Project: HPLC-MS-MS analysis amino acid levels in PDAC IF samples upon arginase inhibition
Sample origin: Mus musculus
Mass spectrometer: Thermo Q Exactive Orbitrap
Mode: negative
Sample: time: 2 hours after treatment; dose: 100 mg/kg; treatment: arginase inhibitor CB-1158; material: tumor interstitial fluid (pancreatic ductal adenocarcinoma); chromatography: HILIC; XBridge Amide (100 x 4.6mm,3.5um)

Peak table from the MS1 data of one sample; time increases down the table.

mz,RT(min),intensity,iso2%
417.0260,12.63,3.6e4,-
236.9160,12.63,3.3e4,-
296.9372,12.63,2.1e4,-
130.0918,12.63,1.8e4,-
418.0181,12.63,1.6e4,-
98.9718,12.65,6.0e5,-
125.9002,12.65,3.2e4,-
121.0128,12.65,2.0e4,-
260.9525,12.65,1.8e4,-
142.9986,12.68,6.9e4,-
227.9997,12.68,2.1e4,-
177.9490,12.68,1.8e4,-
114.9363,12.70,4.5e4,-
238.9117,12.70,2.6e4,-
89.0342,12.73,6.1e4,-
141.0226,12.73,4.5e4,-
173.1297,12.73,2.1e4,-
130.0925,12.73,1.9e4,-
200.9859,12.73,1.8e4,-
122.0247,12.75,4.0e4,-
119.0315,12.75,2.1e4,-
137.1046,12.78,6.7e5,-
285.2708,12.78,1.8e4,-
270.9349,12.80,1.8e4,-
155.0083,12.80,1.7e4,-
88.8497,12.83,3.4e4,-
253.9778,12.83,1.8e4,-
140.9863,12.90,2.3e4,-
127.0013,12.93,1.5e5,-
88.9946,12.93,4.7e4,-
122.0329,12.93,4.7e4,-
138.0894,12.93,1.9e4,-
311.1689,12.93,1.7e4,-
137.1046,12.96,6.7e5,-
74.0249,12.96,5.2e5,-
142.9986,12.96,6.8e4,-
89.0151,12.96,6.5e4,-
141.0115,12.96,4.7e4,-
88.8510,12.96,1.6e4,-
154.9966,12.96,1.6e4,-
228.9934,12.98,8.9e4,-
92.0346,12.98,8.6e4,-
89.0218,13.01,2.4e5,-
114.9363,13.01,4.5e4,-
60.0198,13.01,2.7e4,-
154.9953,13.01,1.7e4,-
310.9021,13.01,1.7e4,-
89.0478,13.03,1.0e5,-
135.0299,13.03,2.4e4,-
140.9861,13.06,2.5e4,-
149.0609,13.06,2.3e4,-
236.0047,13.06,1.6e4,-
137.1046,13.08,6.6e5,-
88.9375,13.08,2.3e4,-
89.0366,13.11,3.4e4,-
87.0091,13.13,3.6e5,-
125.9003,13.13,3.3e4,-
155.0080,13.13,1.9e4,-
130.0922,13.13,1.8e4,-
89.0339,13.21,5.9e4,-
89.0014,13.23,9.6e4,-
89.0143,13.23,6.3e4,-
122.0328,13.23,3.9e4,-
130.0824,13.23,1.8e4,-
114.9363,13.26,4.0e4,-
254.0154,13.26,3.2e4,-
61.0203,13.29,3.3e4,-
61.9898,13.29,2.2e4,-
130.0924,13.29,1.8e4,-
141.0222,13.31,4.0e4,-
311.1689,13.31,1.6e4,-
141.0109,13.34,4.1e4,-
125.9002,13.36,4.0e4,-
135.0304,13.36,3.1e4,-
119.0307,13.36,2.6e4,-
137.1046,13.41,6.4e5,-
141.0114,13.41,4.0e4,-
140.9862,13.41,2.5e4,-
87.0204,13.41,1.6e4,-
114.9362,13.44,4.4e4,-
88.8501,13.46,2.7e4,-
146.9660,13.49,1.4e5,-
89.0147,13.49,6.2e4,-
121.9440,13.49,2.3e4,-
98.9668,13.52,4.4e5,-
130.0510,13.52,1.3e5,-
268.7788,13.52,4.9e4,-
200.9859,13.52,1.7e4,-
89.0544,13.54,4.6e4,-
60.0186,13.54,2.0e4,-
125.9003,13.57,4.3e4,-
101.0243,13.59,5.6e5,-
111.0200,13.59,5.3e5,-
114.9363,13.59,3.9e4,-
119.0308,13.59,3.1e4,-
119.0313,13.59,2.9e4,-
156.9853,13.59,2.7e4,-
74.0249,13.62,4.7e5,-
89.0225,13.62,3.8e5,-
141.0113,13.62,4.8e4,-
140.9862,13.67,2.3e4,-
121.0295,13.70,7.5e5,-
141.0244,13.70,1.9e4,-
92.0346,13.72,1.2e5,-
89.0473,13.72,1.2e5,-
89.0011,13.72,6.5e4,-
294.0288,13.72,1.6e4,-
137.1046,13.75,5.7e5,-
142.9987,13.75,4.5e4,-
127.0013,13.77,1.3e5,-
198.9756,13.77,2.9e4,-
141.0622,13.77,2.2e4,-
156.9855,13.77,2.1e4,-
320.9971,13.77,1.8e4,-
141.0115,13.80,4.7e4,-
158.9953,13.80,2.5e4,-
89.0149,13.82,5.8e4,-
89.0335,13.82,5.8e4,-
121.0296,13.85,7.5e5,-
74.0249,13.85,4.5e5,-
127.0013,13.85,1.0e5,-
115.0208,13.85,1.6e4,-
89.0477,13.93,1.2e5,-
89.0373,13.93,3.2e4,-
89.0431,13.93,3.0e4,-
137.1045,13.95,5.3e5,-
114.0561,13.95,4.9e5,-
75.0089,13.95,4.3e5,-
88.8507,13.95,3.8e4,-
114.9363,13.95,3.5e4,-
121.9996,13.98,1.6e4,-
270.7785,14.00,6.6e4,-
89.0344,14.00,6.4e4,-
125.9002,14.00,5.0e4,-
135.0305,14.00,2.3e4,-
103.0400,14.03,6.3e5,-
89.1995,14.03,4.8e4,-
272.7755,14.03,2.1e4,-
398.0319,14.03,2.1e4,-
87.0091,14.08,6.3e5,-
89.0151,14.08,9.1e4,-
180.8404,14.08,7.7e4,-
89.0344,14.08,7.4e4,-
98.9667,14.10,4.7e5,-
92.0346,14.10,1.5e5,-
88.9949,14.10,5.4e4,-
61.9898,14.10,2.2e4,-
121.0295,14.13,7.0e5,-
130.0510,14.13,1.6e5,-
89.0014,14.13,1.0e5,-
236.9164,14.13,1.7e4,-
89.2004,14.16,5.2e4,-
74.0249,14.18,3.9e5,-
89.0155,14.21,5.3e4,-
140.9863,14.21,2.2e4,-
155.0085,14.21,1.9e4,-
227.9997,14.21,1.7e4,-
227.9898,14.21,1.7e4,-
141.0108,14.23,3.7e4,-
279.9969,14.23,1.9e4,-
276.9317,14.23,1.7e4,-
89.0541,14.26,5.2e4,-
88.9360,14.26,5.2e4,-
278.0006,14.29,1.4e5,-
320.0478,14.29,5.1e4,-
329.9591,14.29,1.8e4,-
121.0295,14.31,7.6e5,-
92.0345,14.31,1.6e5,-
115.0208,14.31,1.6e4,-
74.0249,14.34,3.8e5,-
127.0013,14.34,1.1e5,-
89.1128,14.34,7.2e4,-
89.4175,14.34,4.6e4,-
125.9002,14.34,4.5e4,-
215.0328,14.36,2.8e5,-
135.0299,14.36,1.3e5,-
89.0470,14.36,1.2e5,-
174.0408,14.36,5.7e4,-
149.0464,14.36,1.7e4,-
144.0303,14.39,1.7e4,-
189.0769,14.39,1.6e4,-
213.0043,14.41,1.7e4,-
89.4171,14.44,4.8e4,-
167.0221,14.44,1.7e4,-
65.0145,14.46,6.4e5,-
119.0306,14.46,3.5e4,-
103.0400,14.49,6.7e5,-
156.9843,14.49,2.9e4,-
87.0091,14.52,7.3e5,-
75.0089,14.52,5.0e5,-
92.0345,14.52,1.9e5,-
88.6342,14.54,5.0e4,-
89.0018,14.57,1.3e5,-
396.9838,14.57,1.7e4,-
142.9985,14.59,3.6e4,-
158.9930,14.59,3.4e4,-
98.9667,14.62,5.7e5,-
236.9163,14.62,1.7e4,-
127.0013,14.67,1.1e5,-
103.0400,14.70,7.3e5,-
